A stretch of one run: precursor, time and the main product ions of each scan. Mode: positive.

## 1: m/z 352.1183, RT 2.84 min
strong (>30%): 84.9603 301.1070 311.0902 329.1021 347.1125
medium (5-30%): 76.8868 76.8918 76.8966 79.9792 90.9772 102.9706 265.0877 283.0965 319.1185 344.6595

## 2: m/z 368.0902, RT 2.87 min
strong (>30%): 283.0738 299.0681 301.0845 327.0627 345.0728
medium (5-30%): 205.0583 211.0165 281.0569 283.0329 297.0536 317.0793 344.0654 368.0860
weak (<5%): 81.9584 185.0015 240.9906 248.1156 270.9995 299.3496 313.0430 313.2201 326.7748

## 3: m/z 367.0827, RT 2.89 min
strong (>30%): 282.0298 326.0559 344.0664
medium (5-30%): 211.9876 227.9829 255.0061 267.0065 283.0003 286.0251 297.0533 298.0626 300.0395 303.0634 312.0396 343.8797
weak (<5%): 76.8923 76.8962 282.0784 301.0464 315.8861 325.8695 367.0836

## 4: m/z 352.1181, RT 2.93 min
strong (>30%): 84.9603 301.1071 311.0912 329.1017
medium (5-30%): 76.8899 76.8939 283.0963 319.1170 347.1126
weak (<5%): 76.8852 101.1133 142.9980 265.0868

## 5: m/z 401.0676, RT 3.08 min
strong (>30%): 314.0347 360.0410 378.0514
medium (5-30%): 76.8776 76.8834 76.8876 76.8913 165.9723 183.9831 240.9894 268.9859 271.0150 276.0192 286.0397 288.0193 289.0252 304.0170 304.0508 316.0137 318.0309 332.0455
weak (<5%): 300.0214

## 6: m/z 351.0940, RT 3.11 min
strong (>30%): 90.9771 283.1053 305.0875
weak (<5%): 76.8775 76.8829 76.8872 214.0324

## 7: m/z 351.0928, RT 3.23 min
strong (>30%): 90.9772 283.1054 305.0876

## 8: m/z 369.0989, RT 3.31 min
strong (>30%): 253.9983
medium (5-30%): 90.9771 210.0087 226.0033 228.0197 272.0096 328.0716 346.0821

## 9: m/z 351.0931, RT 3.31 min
strong (>30%): 90.9772 283.1053 305.0866
medium (5-30%): 76.8747
weak (<5%): 266.0822

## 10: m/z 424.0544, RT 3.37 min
strong (>30%): 233.1261
medium (5-30%): 76.8747 76.8786 90.9770 92.0474 112.0712 145.1610 188.1303 232.1184 256.2216 327.8708 396.0607

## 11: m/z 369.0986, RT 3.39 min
strong (>30%): 253.9984
medium (5-30%): 90.9771 158.9640 210.0085 226.0033 272.0089 328.0709 346.0807
weak (<5%): 228.0190

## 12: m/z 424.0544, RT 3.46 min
strong (>30%): 233.1260
medium (5-30%): 76.8728 76.8773 76.8808 90.9770 134.0573 176.0558 189.0632 190.1189 200.0008 308.6645 322.2016 396.0574

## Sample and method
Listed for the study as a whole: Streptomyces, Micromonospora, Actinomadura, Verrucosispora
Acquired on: Q Exactive
Extract: ethyl acetate
Material: bacterial culture crude extract
Strain: PTE-054
Time: 7 days
Medium: medium A1
Method: Q Exactive, C18, positive mode
Data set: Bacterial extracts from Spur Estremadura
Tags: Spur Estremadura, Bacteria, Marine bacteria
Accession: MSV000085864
